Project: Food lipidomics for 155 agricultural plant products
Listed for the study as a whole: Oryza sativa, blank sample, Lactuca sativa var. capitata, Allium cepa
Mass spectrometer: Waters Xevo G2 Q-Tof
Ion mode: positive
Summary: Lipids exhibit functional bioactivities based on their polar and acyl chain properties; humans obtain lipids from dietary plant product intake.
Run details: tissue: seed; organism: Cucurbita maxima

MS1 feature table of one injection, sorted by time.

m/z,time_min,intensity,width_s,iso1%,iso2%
177.0572,12.68,3.8e2,2,-,-
157.1388,12.68,2.3e2,2,-,-
896.7768,12.69,5.3e2,1,-,-
309.2338,12.69,5.1e2,1,-,-
824.7501,12.69,4.4e2,2,-,-
413.2712,12.69,8.2e2,3,-,-
1019.9679,12.69,7.3e2,1,-,-
873.7607,12.69,3.2e2,3,-,-
214.0843,12.69,2.7e2,1,-,-
205.0840,12.69,2.4e2,6,-,-
171.1035,12.69,2.4e2,3,-,-
520.2897,12.69,2.4e2,4,-,-
147.9374,12.70,9.8e2,3,-,-
163.1319,12.70,7.7e2,3,-,-
151.1020,12.70,5.4e2,3,-,-
822.7489,12.70,4.8e2,2,-,-
172.0963,12.70,2.2e2,2,-,-
371.3131,12.70,5.8e2,6,-,-
199.1798,12.70,4.1e2,3,-,-
1018.9832,12.70,2.8e2,2,-,-
421.3255,12.70,2.7e2,1,-,-
280.1621,12.70,2.2e2,2,-,-
156.1383,12.70,2.0e2,2,-,-
441.2976,12.71,5.2e2,8,-,-
422.3333,12.71,3.5e2,3,-,-
234.0564,12.71,3.3e2,2,-,-
187.1242,12.71,2.8e2,3,-,-
231.1584,12.71,2.1e2,2,-,-
228.1961,12.72,1.8e3,7,20,-
449.3429,12.72,7.2e2,1,-,-
693.4435,12.72,5.6e2,3,-,-
241.7063,12.72,4.3e2,2,-,-
171.1327,12.72,3.7e2,4,-,-
520.3111,12.72,3.4e2,3,-,-
898.7697,12.72,5.5e2,2,-,-
1045.9684,12.72,3.8e2,2,-,-
477.3707,12.72,3.1e2,5,-,-
356.2845,12.72,3.0e2,2,-,-
327.0769,12.72,2.6e2,2,-,-
478.3483,12.72,2.3e2,2,-,-
